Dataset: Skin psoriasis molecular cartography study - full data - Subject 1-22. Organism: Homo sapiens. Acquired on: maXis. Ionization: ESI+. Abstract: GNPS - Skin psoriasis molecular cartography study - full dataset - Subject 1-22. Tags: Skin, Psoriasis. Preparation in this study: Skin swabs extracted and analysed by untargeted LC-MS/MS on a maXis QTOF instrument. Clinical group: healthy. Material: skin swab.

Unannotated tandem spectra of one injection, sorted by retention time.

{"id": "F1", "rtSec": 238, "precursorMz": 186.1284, "peaks": [[79.017,55],[127.094,79],[128.098,71],[132.965,47],[145.103,122],[163.117,859],[164.117,239],[181.125,308],[182.131,61],[186.129,999]]}

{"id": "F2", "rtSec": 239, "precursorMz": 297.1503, "peaks": [[83.087,634],[171.082,539],[218.082,394],[237.019,539],[245.156,474],[251.130,467],[257.246,999],[260.156,445],[280.131,408],[295.182,430]]}

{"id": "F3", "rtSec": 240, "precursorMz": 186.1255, "peaks": [[79.021,77],[107.056,56],[127.098,81],[140.003,58],[145.102,100],[159.957,53],[163.116,999],[164.111,67],[181.125,167],[183.122,90]]}

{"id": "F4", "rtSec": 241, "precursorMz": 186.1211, "peaks": [[79.022,95],[95.014,127],[103.056,62],[163.113,999],[164.113,169],[165.110,90],[169.088,87],[181.128,363],[182.127,109]]}

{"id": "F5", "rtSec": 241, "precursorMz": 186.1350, "peaks": [[89.040,83],[107.052,52],[127.091,59],[141.053,69],[145.104,128],[162.100,61],[163.116,999],[164.124,74],[181.128,306],[182.127,88]]}

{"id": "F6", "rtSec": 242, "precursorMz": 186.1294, "peaks": [[99.056,62],[127.092,90],[145.099,124],[153.087,49],[163.115,999],[164.115,220],[165.116,73],[181.127,407],[181.948,54],[186.131,622]]}

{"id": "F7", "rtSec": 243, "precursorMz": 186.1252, "peaks": [[93.034,60],[99.061,36],[100.059,32],[127.091,52],[145.102,92],[163.110,999],[164.116,187],[180.022,38],[181.123,316],[182.137,42]]}

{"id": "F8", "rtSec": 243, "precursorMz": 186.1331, "peaks": [[79.022,26],[93.038,67],[127.091,73],[145.105,231],[163.114,999],[164.119,35],[167.100,34],[181.125,511],[182.118,30],[186.131,821]]}

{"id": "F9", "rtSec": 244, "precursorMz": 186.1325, "peaks": [[93.038,37],[115.052,34],[121.069,40],[127.093,105],[145.105,47],[163.115,999],[164.115,197],[181.124,254],[182.124,116],[186.129,537]]}

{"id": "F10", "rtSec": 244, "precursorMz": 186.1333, "peaks": [[99.064,74],[121.068,38],[127.092,55],[161.104,59],[163.114,999],[164.117,152],[166.123,46],[181.123,371],[182.129,42],[186.131,652]]}

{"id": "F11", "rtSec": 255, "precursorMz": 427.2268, "peaks": [[175.036,65],[178.053,64],[233.118,75],[239.129,200],[240.144,89],[245.133,68],[288.040,73],[289.152,71],[375.240,66],[427.231,999]]}

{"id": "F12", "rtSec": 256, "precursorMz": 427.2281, "peaks": [[202.107,75],[207.060,69],[211.099,123],[215.147,87],[239.131,78],[267.126,84],[293.084,67],[326.248,70],[355.191,84],[427.232,999]]}

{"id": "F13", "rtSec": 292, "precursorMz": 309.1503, "peaks": [[133.064,124],[147.048,122],[163.076,177],[178.072,135],[191.137,126],[193.068,129],[217.121,113],[267.106,129],[273.140,118],[309.151,999]]}

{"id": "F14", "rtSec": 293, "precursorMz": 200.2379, "peaks": [[177.980,90],[200.236,999]]}

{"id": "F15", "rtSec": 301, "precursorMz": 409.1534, "peaks": [[222.035,999],[235.165,646],[239.168,999],[243.044,901],[264.933,725],[334.949,666],[359.167,842],[407.235,686]]}

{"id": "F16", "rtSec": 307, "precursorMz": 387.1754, "peaks": [[105.070,383],[113.060,690],[119.049,903],[131.066,247],[137.061,135],[249.110,690],[250.113,96],[267.120,999],[326.884,118],[340.854,148]]}

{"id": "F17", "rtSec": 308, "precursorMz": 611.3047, "peaks": [[163.108,121],[175.079,117],[211.096,165],[214.114,111],[309.185,148],[327.226,117],[423.200,286],[437.217,169],[591.331,125],[611.309,999]]}

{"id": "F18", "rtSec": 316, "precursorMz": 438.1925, "peaks": [[183.099,930],[229.065,345],[259.087,999],[285.148,551],[297.851,827],[303.187,758],[319.155,930],[342.221,689],[376.148,861],[387.838,896]]}

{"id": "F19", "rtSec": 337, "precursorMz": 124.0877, "peaks": [[97.026,124],[113.959,106],[124.089,999]]}

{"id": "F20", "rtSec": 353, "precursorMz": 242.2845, "peaks": [[169.109,999],[210.137,689]]}

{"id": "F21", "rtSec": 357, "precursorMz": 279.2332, "peaks": [[95.085,774],[96.092,534],[123.114,999],[149.094,379],[151.147,960],[173.133,441],[191.147,372],[205.161,457],[209.155,426],[261.220,503]]}

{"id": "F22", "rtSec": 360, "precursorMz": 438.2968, "peaks": [[99.041,219],[198.063,195],[266.289,876],[284.294,426],[337.140,199],[341.274,211],[351.177,203],[395.260,207],[397.280,231],[438.291,999]]}

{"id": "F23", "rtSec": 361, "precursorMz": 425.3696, "peaks": [[137.133,23],[237.045,21],[322.308,999],[323.313,294],[324.320,50],[385.193,23],[409.375,33],[425.375,299]]}

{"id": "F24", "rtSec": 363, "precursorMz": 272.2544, "peaks": [[127.111,43],[133.104,46],[206.036,41],[211.201,33],[225.128,36],[230.141,36],[254.242,73],[256.235,46],[270.318,117],[272.258,999]]}

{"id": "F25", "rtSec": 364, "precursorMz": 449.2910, "peaks": [[117.094,922],[162.118,953],[255.011,876],[260.155,968],[307.119,922],[346.224,876],[370.153,815],[412.319,830],[426.145,922],[447.286,999]]}

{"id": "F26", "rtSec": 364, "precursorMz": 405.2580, "peaks": [[223.093,168],[285.259,124],[286.180,160],[292.118,120],[292.196,179],[294.234,171],[339.164,139],[403.214,120],[403.351,175],[405.256,999]]}

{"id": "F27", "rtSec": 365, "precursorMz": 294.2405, "peaks": [[134.907,34],[135.114,181],[179.144,286],[209.121,105],[212.827,84],[277.103,65],[277.223,259],[294.240,999]]}

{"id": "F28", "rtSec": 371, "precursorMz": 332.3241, "peaks": [[91.053,313],[92.058,37],[240.268,999],[241.270,195]]}

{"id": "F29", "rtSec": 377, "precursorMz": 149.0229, "peaks": [[108.960,105],[149.023,999]]}

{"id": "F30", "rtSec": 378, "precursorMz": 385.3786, "peaks": [[95.089,78],[105.072,82],[302.975,95],[324.326,999],[325.331,291],[326.326,134],[350.296,86],[367.289,102],[369.240,89],[385.382,630]]}

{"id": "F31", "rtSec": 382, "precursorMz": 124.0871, "peaks": [[123.091,117],[124.036,447],[124.086,999],[124.521,14]]}

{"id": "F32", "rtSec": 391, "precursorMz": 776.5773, "peaks": [[133.084,189],[200.103,124],[221.140,143],[276.065,122],[315.934,115],[444.278,136],[533.290,130],[544.338,139],[693.997,229],[776.571,999]]}

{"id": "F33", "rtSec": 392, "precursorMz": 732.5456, "peaks": [[89.058,737],[133.084,778],[177.087,429],[177.114,999],[184.071,543],[264.185,389],[281.199,543],[359.268,382],[397.241,342],[715.507,396]]}

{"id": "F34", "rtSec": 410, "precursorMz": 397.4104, "peaks": [[103.124,14],[126.096,21],[132.975,19],[160.121,15],[191.175,14],[296.284,24],[352.356,457],[353.356,108],[381.320,17],[397.412,999]]}

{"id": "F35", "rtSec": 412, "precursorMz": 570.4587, "peaks": [[103.076,74],[133.087,128],[271.261,94],[315.289,126],[371.230,90],[412.339,66],[511.212,105],[553.424,193],[554.437,182],[570.461,999]]}

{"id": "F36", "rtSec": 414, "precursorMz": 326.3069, "peaks": [[163.069,559],[205.177,467],[237.107,421],[267.155,687],[268.143,440],[307.081,357],[307.269,522],[308.293,403],[309.291,999],[310.295,605]]}

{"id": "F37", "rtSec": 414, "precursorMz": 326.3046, "peaks": [[97.100,181],[123.112,163],[165.121,97],[175.036,135],[210.084,119],[239.241,105],[255.166,99],[309.285,97],[324.247,101],[326.302,999]]}

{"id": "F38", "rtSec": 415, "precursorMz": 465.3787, "peaks": [[86.103,199],[133.093,244],[177.114,267],[183.206,190],[271.262,610],[283.183,206],[299.060,270],[301.051,222],[318.000,199],[465.384,999]]}

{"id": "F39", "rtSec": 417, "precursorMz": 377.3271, "peaks": [[89.060,181],[107.066,204],[133.078,164],[177.109,131],[195.124,345],[276.846,145],[285.129,250],[287.170,95],[357.290,122],[377.332,999]]}

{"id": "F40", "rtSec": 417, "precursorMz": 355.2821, "peaks": [[77.005,17],[109.100,19],[157.100,15],[283.245,17],[313.287,35],[314.294,32],[331.302,217],[332.308,49],[339.252,15],[355.279,999]]}

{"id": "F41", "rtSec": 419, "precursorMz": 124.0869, "peaks": [[94.038,19],[124.087,999]]}

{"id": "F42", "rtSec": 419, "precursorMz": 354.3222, "peaks": [[95.017,62],[97.098,68],[113.074,83],[117.075,100],[313.291,222],[314.296,75],[324.312,73],[331.300,999],[332.307,305],[354.320,601]]}

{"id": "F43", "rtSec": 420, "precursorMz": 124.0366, "peaks": [[107.061,194],[124.036,999]]}

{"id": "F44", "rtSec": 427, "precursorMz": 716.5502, "peaks": [[117.089,97],[133.083,225],[161.119,81],[184.071,76],[285.285,147],[459.280,76],[689.425,84],[699.513,185],[699.562,91],[716.557,999]]}

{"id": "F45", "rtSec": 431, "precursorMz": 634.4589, "peaks": [[169.153,75],[199.097,71],[319.197,87],[337.259,82],[366.181,66],[398.329,79],[471.389,66],[631.378,84],[631.954,64],[634.457,999]]}

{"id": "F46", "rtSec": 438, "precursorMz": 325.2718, "peaks": [[239.147,108],[250.996,79],[297.070,66],[304.286,70],[305.258,87],[307.246,66],[325.272,999]]}

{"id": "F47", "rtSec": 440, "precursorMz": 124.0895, "peaks": [[123.051,43],[123.094,52],[124.036,174],[124.086,999]]}

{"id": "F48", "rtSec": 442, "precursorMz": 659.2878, "peaks": [[170.120,53],[219.177,39],[235.150,38],[337.032,39],[339.038,49],[450.344,38],[517.320,37],[583.242,38],[639.307,136],[659.285,999]]}

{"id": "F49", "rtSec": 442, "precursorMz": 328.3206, "peaks": [[171.006,91],[191.103,30],[207.120,77],[261.996,168],[310.309,162],[326.386,84],[328.324,999]]}

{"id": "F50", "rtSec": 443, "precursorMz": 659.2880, "peaks": [[168.036,34],[183.119,38],[213.111,42],[263.243,34],[287.203,30],[353.262,35],[391.185,43],[637.328,37],[656.452,33],[659.290,999]]}

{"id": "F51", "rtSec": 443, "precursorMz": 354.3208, "peaks": [[117.072,164],[176.125,66],[181.197,63],[303.273,59],[313.289,142],[331.305,999],[332.306,329],[333.281,64],[349.319,94],[354.324,592]]}

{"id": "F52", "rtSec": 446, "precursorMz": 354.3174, "peaks": [[113.078,86],[117.074,147],[295.294,75],[313.294,158],[314.298,76],[331.300,999],[332.305,167],[333.312,88],[349.313,101],[354.316,535]]}

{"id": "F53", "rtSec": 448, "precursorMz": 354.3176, "peaks": [[117.071,89],[131.090,53],[207.108,58],[313.289,134],[315.303,76],[331.303,792],[332.306,282],[333.305,66],[349.313,108],[354.319,999]]}

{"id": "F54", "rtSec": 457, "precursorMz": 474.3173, "peaks": [[89.062,999],[133.087,686],[136.105,631],[225.264,586],[289.163,524],[351.202,720],[362.227,619],[437.243,536],[471.360,524],[474.312,865]]}

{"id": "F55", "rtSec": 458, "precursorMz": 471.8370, "peaks": [[133.086,999],[155.096,685],[169.099,696],[177.107,696],[188.106,862],[199.112,705],[313.300,920],[351.202,833],[437.235,920],[469.373,696]]}

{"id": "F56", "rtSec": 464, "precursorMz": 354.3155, "peaks": [[99.061,76],[117.071,96],[131.089,55],[153.110,51],[207.213,56],[254.158,65],[313.288,248],[331.303,999],[332.299,250],[335.327,57]]}

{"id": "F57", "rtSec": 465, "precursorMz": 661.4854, "peaks": [[117.091,15],[124.078,14],[184.070,11],[209.162,10],[511.128,13],[589.396,12],[658.528,18],[659.450,12],[659.556,15],[661.487,999]]}

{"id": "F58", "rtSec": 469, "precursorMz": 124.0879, "peaks": [[107.058,45],[124.086,999]]}

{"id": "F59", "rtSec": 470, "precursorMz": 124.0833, "peaks": [[123.091,88],[124.037,170],[124.064,28],[124.085,999]]}

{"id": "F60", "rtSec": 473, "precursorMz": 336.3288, "peaks": [[81.068,179],[104.042,240],[163.145,163],[170.150,196],[193.194,190],[198.184,295],[240.227,168],[261.248,138],[319.298,480],[336.330,999]]}
